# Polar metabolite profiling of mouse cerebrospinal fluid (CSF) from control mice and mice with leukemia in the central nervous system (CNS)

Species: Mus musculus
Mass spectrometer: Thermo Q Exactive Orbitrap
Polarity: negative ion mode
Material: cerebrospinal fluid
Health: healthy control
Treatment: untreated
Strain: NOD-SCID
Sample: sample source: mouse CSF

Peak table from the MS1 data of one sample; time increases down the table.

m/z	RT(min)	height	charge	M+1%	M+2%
249.025	8.72	1.1e6	-	-	-
497.024	8.72	9.8e5	-	-	-
391.070	8.72	7.6e5	-	-	-
250.057	8.72	7.4e5	-	-	-
255.028	8.72	7.4e5	-	-	-
497.097	8.72	7.3e5	-	-	-
246.057	8.72	6.4e5	-	-	-
465.106	8.72	6.3e5	-	-	-
350.054	8.72	6.0e5	-	-	-
423.025	8.72	6.0e5	-	-	-
304.037	8.72	5.8e5	-	-	-
417.049	8.72	5.7e5	-	-	-
251.041	8.72	5.6e5	-	-	-
493.101	8.72	5.3e5	-	-	-
424.079	8.72	5.0e5	-	-	-
317.033	8.75	5.3e6	1	15	10
145.004	8.75	5.0e6	-	-	-
145.060	8.75	4.2e6	-	-	-
406.068	8.75	3.2e6	-	-	-
154.993	8.75	1.8e6	-	-	-
156.043	8.75	1.6e6	-	-	-
316.036	8.75	1.6e6	-	-	-
479.085	8.75	1.4e6	1	51	-
465.070	8.75	1.2e6	-	-	-
320.063	8.75	1.2e6	-	-	-
425.075	8.75	9.2e5	-	-	-
307.033	8.75	8.6e5	-	-	-
471.099	8.75	6.3e5	-	-	-
331.029	8.75	6.0e5	-	-	-
367.106	8.75	5.8e5	-	-	-
377.054	8.75	5.6e5	-	-	-
408.083	8.75	5.5e5	-	-	-
373.079	8.75	4.7e5	-	-	-
409.080	8.77	2.2e6	-	-	-
389.054	8.77	2.1e6	-	-	-
423.095	8.77	1.6e6	1	9	-
144.977	8.77	1.3e6	-	-	-
449.076	8.77	6.6e5	-	-	-
433.079	8.77	6.4e5	-	-	-
299.022	8.77	6.3e5	-	-	-
298.057	8.77	6.2e5	-	-	-
496.997	8.77	5.4e5	-	-	-
427.074	8.80	3.1e6	1	28	-
345.027	8.80	2.8e6	1	6	-
434.063	8.80	2.2e6	-	-	-
319.068	8.80	1.8e6	1	4	-
255.015	8.80	1.5e6	-	-	-
237.050	8.80	9.4e5	-	-	-
390.049	8.80	9.2e5	-	-	-
305.016	8.80	8.9e5	-	-	-
439.073	8.80	6.3e5	-	-	-
393.080	8.80	5.7e5	-	-	-
422.063	8.80	5.5e5	-	-	-
429.033	8.80	5.4e5	-	-	-
372.023	8.80	5.2e5	-	-	-
523.075	8.80	5.0e5	-	-	-
248.050	8.80	5.0e5	-	-	-
290.088	8.80	4.5e5	-	-	-
222.992	8.83	1.2e6	-	-	-
395.084	8.83	8.5e5	-	-	-
235.009	8.83	8.4e5	-	-	-
333.019	8.83	6.1e5	-	-	-
276.073	8.83	5.9e5	-	-	-
332.068	8.83	5.0e5	-	-	-
516.093	8.83	4.4e5	-	-	-
118.051	8.85	5.3e6	-	-	-
145.025	8.85	4.1e6	-	-	-
185.004	8.85	4.0e6	-	-	-
154.062	8.85	2.8e6	-	-	-
396.961	8.85	2.5e6	-	-	-
160.842	8.85	2.4e6	-	-	-
333.064	8.85	2.4e6	-	-	-
148.022	8.85	2.1e6	-	-	-
132.868	8.85	1.8e6	-	-	-
305.033	8.85	1.6e6	-	-	-
112.988	8.85	1.0e6	-	-	-
82.030	8.85	9.3e5	-	-	-
485.079	8.85	8.2e5	-	-	-
317.065	8.85	6.5e5	-	-	-
344.031	8.85	6.4e5	-	-	-
307.989	8.85	6.0e5	-	-	-
275.054	8.85	5.6e5	-	-	-
396.972	8.85	5.5e5	-	-	-
405.049	8.85	5.5e5	-	-	-
283.046	8.85	5.1e5	-	-	-
477.070	8.85	5.0e5	-	-	-
341.019	8.85	4.8e5	-	-	-
417.049	8.85	4.6e5	-	-	-
305.065	8.85	4.6e5	-	-	-
276.988	8.85	4.4e5	-	-	-
586.993	8.87	7.0e5	1	19	-
88.988	8.88	5.1e6	-	-	-
85.030	8.88	4.7e6	-	-	-
361.023	8.88	1.9e6	-	-	-
144.997	8.88	1.8e6	-	-	-
500.126	8.88	1.7e6	1	30	-
163.074	8.88	1.5e6	-	-	-
162.839	8.88	1.4e6	-	-	-
72.943	8.88	1.3e6	-	-	-
515.089	8.88	1.2e6	-	-	-
144.989	8.88	9.9e5	-	-	-
178.975	8.88	9.1e5	-	-	-
70.946	8.88	7.1e5	-	-	-
334.057	8.88	6.1e5	-	-	-
367.088	8.88	5.1e5	-	-	-
431.064	8.88	4.6e5	-	-	-
214.997	8.91	4.4e6	-	-	-
353.037	8.91	3.3e6	-	-	-
323.043	8.91	3.2e6	1	21	-
275.041	8.91	2.6e6	-	-	-
378.037	8.91	2.6e6	-	-	-
196.025	8.91	2.4e6	-	-	-
144.969	8.91	2.2e6	-	-	-
153.031	8.91	1.8e6	-	-	-
350.042	8.91	1.7e6	-	-	-
423.090	8.91	1.7e6	-	-	-
423.059	8.91	1.3e6	-	-	-
184.025	8.91	1.3e6	-	-	-
130.062	8.91	1.3e6	-	-	-
216.993	8.91	1.3e6	-	-	-
343.052	8.91	1.2e6	-	-	-
188.020	8.91	1.0e6	-	-	-
253.057	8.91	7.6e5	-	-	-
363.094	8.91	6.9e5	-	-	-
238.065	8.91	6.8e5	-	-	-
367.106	8.91	6.1e5	-	-	-
319.031	8.91	4.9e5	-	-	-
360.026	8.91	4.7e5	-	-	-
227.020	8.91	4.5e5	-	-	-
332.031	8.91	4.5e5	-	-	-
283.023	8.93	1.3e6	-	-	-
309.102	8.93	1.1e6	-	-	-
197.022	8.93	2.1e6	-	-	-
333.028	8.93	1.5e6	-	-	-
255.992	8.93	1.3e6	-	-	-
391.089	8.93	1.2e6	1	34	-
429.090	8.93	1.1e6	-	-	-
199.019	8.93	1.0e6	-	-	-
322.047	8.93	9.2e5	-	-	-
345.047	8.93	7.1e5	-	-	-
349.023	8.93	7.0e5	-	-	-
412.074	8.93	6.8e5	-	-	-
402.014	8.93	6.3e5	-	-	-
362.054	8.93	5.2e5	-	-	-
240.065	8.93	4.9e5	-	-	-
337.077	8.93	4.8e5	-	-	-
197.808	8.96	2.6e6	-	-	-
371.020	8.96	2.3e6	-	-	-
195.811	8.96	1.8e6	-	-	-
439.149	8.96	1.6e6	1	25	-
223.046	8.96	1.5e6	-	-	-
199.805	8.96	1.3e6	-	-	-
403.089	8.96	9.6e5	-	-	-
307.056	8.96	9.4e5	-	-	-
419.084	8.96	9.4e5	1	31	-
226.997	8.96	7.2e5	-	-	-
211.025	8.96	6.4e5	-	-	-
271.046	8.96	5.7e5	-	-	-
393.080	8.96	5.7e5	-	-	-
362.993	8.96	5.6e5	-	-	-
422.005	8.96	5.5e5	-	-	-
100.988	8.96	5.5e5	-	-	-
424.093	8.96	4.6e5	-	-	-
425.095	8.96	4.4e5	-	-	-
357.068	8.98	3.4e6	1	8	-
168.012	8.99	2.9e6	-	-	-
359.048	8.99	2.2e6	1	13	-
369.085	8.99	2.1e6	1	5	-
341.037	8.99	2.0e6	-	-	-
135.026	8.99	1.9e6	-	-	-
222.999	8.99	1.8e6	-	-	-
215.056	8.99	1.0e6	-	-	-
214.049	8.99	9.4e5	-	-	-
293.069	8.99	8.7e5	-	-	-
269.014	8.99	8.0e5	-	-	-
325.998	8.99	7.9e5	-	-	-
410.084	8.99	6.2e5	-	-	-
258.062	8.99	5.6e5	-	-	-
336.074	8.99	5.3e5	-	-	-
394.081	8.99	4.9e5	-	-	-
349.040	8.99	4.6e5	-	-	-
195.051	9.01	4.8e6	-	-	-
287.041	9.01	4.1e6	1	16	-
331.073	9.01	2.7e6	1	11	22
327.058	9.01	2.6e6	-	-	-
84.009	9.01	2.6e6	-	-	-
220.046	9.01	2.3e6	-	-	-
155.035	9.01	1.3e6	-	-	-
320.063	9.01	1.1e6	-	-	-
118.999	9.01	8.9e5	-	-	-
294.083	9.01	7.5e5	-	-	-
232.046	9.01	6.7e5	-	-	-
451.022	9.01	6.1e5	-	-	-
307.115	9.01	6.0e5	-	-	-
368.089	9.01	5.8e5	-	-	-
387.079	9.01	5.8e5	-	-	-
449.094	9.01	5.7e5	-	-	-
306.084	9.01	5.0e5	-	-	-
239.020	9.01	4.7e5	-	-	-
237.062	9.04	4.8e6	-	-	-
165.046	9.04	4.6e6	-	-	-
345.068	9.04	4.1e6	-	-	-
88.040	9.04	3.2e6	-	-	-
373.045	9.04	2.9e6	-	-	-
142.015	9.04	2.9e6	-	-	-
165.031	9.04	2.7e6	-	-	-
262.057	9.04	2.5e6	-	-	-
353.072	9.04	2.4e6	1	26	12
329.073	9.04	2.2e6	-	-	-
355.035	9.04	2.0e6	1	21	-
164.983	9.04	1.9e6	-	-	-
312.066	9.04	1.7e6	-	-	-
88.012	9.04	1.3e6	-	-	-
369.014	9.04	1.2e6	-	-	-
165.054	9.04	1.1e6	-	-	-
233.067	9.04	1.0e6	-	-	-
274.057	9.04	9.9e5	-	-	-
207.051	9.04	9.0e5	-	-	-
396.025	9.04	8.8e5	-	-	-
335.079	9.04	8.6e5	-	-	-
170.046	9.04	8.6e5	-	-	-
284.041	9.04	7.8e5	-	-	-
169.062	9.04	7.3e5	-	-	-
276.073	9.04	7.0e5	-	-	-
84.770	9.04	6.3e5	-	-	-
152.989	9.04	6.1e5	-	-	-
273.073	9.04	6.1e5	-	-	-
219.034	9.04	5.9e5	-	-	-
295.067	9.04	5.7e5	-	-	-
387.025	9.04	5.6e5	-	-	-
374.074	9.04	4.7e5	-	-	-
315.094	9.04	4.7e5	-	-	-
325.024	9.04	4.6e5	-	-	-
283.067	9.04	4.5e5	-	-	-
343.042	9.06	1.8e6	-	-	-
249.025	9.06	1.2e6	-	-	-
347.063	9.06	1.0e6	-	-	-
535.097	9.06	4.9e5	-	-	-
291.072	9.07	3.2e6	1	14	-
263.041	9.07	2.5e6	-	-	-
339.058	9.07	1.4e6	-	-	-
339.102	9.07	9.0e5	-	-	-
451.091	9.07	8.1e5	-	-	-
343.033	9.07	8.1e5	-	-	-
185.046	9.07	7.8e5	-	-	-
351.056	9.07	7.4e5	-	-	-
267.072	9.07	7.1e5	-	-	-
339.239	9.07	6.0e5	-	-	-
280.068	9.07	5.9e5	-	-	-
107.024	9.07	5.9e5	-	-	-
356.009	9.07	5.5e5	-	-	-
245.078	9.07	5.2e5	-	-	-
263.022	9.07	4.9e5	-	-	-
261.025	9.07	4.9e5	-	-	-
371.030	9.07	4.9e5	-	-	-
344.008	9.07	4.6e5	-	-	-
244.046	9.07	4.5e5	-	-	-
469.101	9.07	4.5e5	-	-	-
251.041	9.07	4.4e5	-	-	-
359.120	9.07	4.4e5	-	-	-
351.094	9.08	2.5e6	-	-	-
143.035	9.09	3.9e6	-	-	-
161.046	9.09	3.5e6	-	-	-
193.036	9.09	2.2e6	-	-	-
229.959	9.09	8.9e5	-	-	-
118.023	9.09	7.9e5	-	-	-
361.078	9.09	7.6e5	-	-	-
509.096	9.09	6.9e5	-	-	-
213.041	9.09	6.4e5	-	-	-
466.089	9.09	6.2e5	-	-	-
149.046	9.09	6.1e5	-	-	-
211.025	9.09	5.5e5	-	-	-
421.080	9.09	5.4e5	-	-	-
392.064	9.09	4.5e5	-	-	-
465.089	9.09	4.5e5	-	-	-
428.030	9.11	2.1e6	1	23	-
369.047	9.11	6.6e5	-	-	-
354.057	9.12	4.9e6	1	19	-
438.094	9.12	3.7e6	-	-	-
125.024	9.12	3.1e6	-	-	-
409.080	9.12	3.0e6	-	-	-
393.068	9.12	2.8e6	1	23	-
352.094	9.12	2.4e6	-	-	-
381.085	9.12	2.2e6	1	5	14
411.096	9.12	2.1e6	1	14	-
191.037	9.12	1.6e6	-	-	-
294.055	9.12	1.6e6	1	21	-
367.033	9.12	1.5e6	-	-	-
453.106	9.12	1.5e6	1	6	-
289.057	9.12	1.5e6	-	-	-
158.046	9.12	1.4e6	-	-	-
309.916	9.12	1.4e6	-	-	-
115.040	9.12	1.3e6	-	-	-
403.053	9.12	1.2e6	-	-	-
278.057	9.12	1.1e6	-	-	-
257.031	9.12	1.1e6	-	-	-
497.096	9.12	1.1e6	-	-	-
215.020	9.12	1.0e6	-	-	-
352.069	9.12	9.7e5	-	-	-
407.084	9.12	8.9e5	-	-	-
453.071	9.12	8.8e5	-	-	-
465.106	9.12	8.7e5	-	-	-
192.052	9.12	8.5e5	-	-	-
95.014	9.12	7.9e5	-	-	-
125.002	9.12	7.0e5	-	-	-
222.062	9.12	7.0e5	-	-	-
380.065	9.12	6.8e5	-	-	-
216.051	9.12	6.0e5	-	-	-
433.099	9.12	6.0e5	-	-	-
381.104	9.12	5.7e5	-	-	-
366.073	9.12	5.5e5	-	-	-
527.044	9.12	5.5e5	-	-	-
417.068	9.12	5.2e5	-	-	-
82.954	9.12	5.2e5	-	-	-
367.106	9.12	4.9e5	-	-	-
467.086	9.14	2.6e6	1	33	-
246.062	9.14	5.8e5	-	-	-
391.070	9.14	5.6e5	-	-	-
352.042	9.14	4.5e5	-	-	-
375.058	9.14	5.5e6	1	21	25
367.070	9.14	3.1e6	1	17	-
249.062	9.14	2.2e6	-	-	-
418.068	9.14	1.6e6	-	-	-
385.042	9.14	1.4e6	-	-	-
266.088	9.14	1.4e6	-	-	-
162.041	9.14	1.2e6	-	-	-
233.030	9.14	1.1e6	-	-	-
377.073	9.14	1.1e6	-	-	-
281.031	9.14	1.0e6	-	-	-
383.064	9.14	9.8e5	-	-	-
108.992	9.14	9.4e5	-	-	-
391.052	9.14	8.7e5	-	-	-
325.058	9.14	8.0e5	-	-	-
408.084	9.14	8.0e5	-	-	-
523.112	9.14	6.5e5	-	-	-
104.035	9.14	6.5e5	-	-	-
228.052	9.14	6.3e5	-	-	-
205.036	9.14	5.9e5	-	-	-
397.080	9.14	5.8e5	-	-	-
457.084	9.14	5.8e5	-	-	-
433.044	9.14	5.6e5	-	-	-
433.080	9.14	5.5e5	-	-	-
151.994	9.14	5.5e5	-	-	-
364.069	9.14	4.9e5	-	-	-
549.091	9.14	4.7e5	-	-	-
299.041	9.14	4.6e5	-	-	-
350.054	9.14	4.6e5	-	-	-
239.020	9.14	4.5e5	-	-	-
269.031	9.14	4.5e5	-	-	-
282.062	9.16	8.4e5	-	-	-
437.075	9.17	1.5e6	-	-	-
171.030	9.17	1.3e6	-	-	-
221.030	9.17	1.0e6	-	-	-
130.015	9.17	9.0e5	-	-	-
363.057	9.17	6.9e5	-	-	-
339.036	9.17	6.4e5	-	-	-
334.059	9.17	6.3e5	-	-	-
321.064	9.17	5.4e5	-	-	-
481.101	9.17	4.6e5	-	-	-
173.046	9.20	7.4e5	-	-	-
260.041	9.20	5.2e5	-	-	-
87.045	9.20	4.6e5	-	-	-
379.071	9.22	2.3e6	-	-	-
407.065	9.22	9.1e5	-	-	-
325.126	9.22	7.1e5	-	-	-
257.982	9.22	1.7e6	-	-	-
142.051	9.22	1.6e6	-	-	-
135.026	9.22	1.2e6	-	-	-
389.054	9.22	1.1e6	-	-	-
417.049	9.22	8.8e5	-	-	-
125.007	9.22	8.8e5	-	-	-
249.043	9.22	6.3e5	-	-	-
259.985	9.22	4.8e5	-	-	-
426.938	9.22	4.6e5	-	-	-
172.025	9.22	4.5e5	-	-	-
121.070	9.22	4.4e5	-	-	-
357.047	9.25	1.8e6	-	-	-
202.072	9.25	1.8e6	-	-	-
465.070	9.25	1.7e6	1	15	-
135.024	9.25	1.1e6	-	-	-
145.057	9.25	1.0e6	-	-	-
151.004	9.25	8.8e5	-	-	-
121.030	9.25	5.9e5	-	-	-
245.013	9.25	5.5e5	-	-	-
353.993	9.28	2.4e6	1	11	-
383.048	9.28	2.3e6	1	17	-
140.035	9.28	2.1e6	-	-	-
165.020	9.28	1.5e6	-	-	-
445.044	9.28	1.3e6	-	-	-
146.059	9.28	1.2e6	-	-	-
328.068	9.28	9.9e5	-	-	-
181.039	9.28	7.8e5	-	-	-
378.074	9.28	7.3e5	-	-	-
191.027	9.28	5.7e5	-	-	-
200.986	9.28	5.6e5	-	-	-
125.036	9.28	5.2e5	-	-	-
464.073	9.28	4.6e5	-	-	-
184.062	9.28	4.5e5	-	-	-
264.073	9.30	3.1e6	1	12	-
390.037	9.30	1.5e6	-	-	-
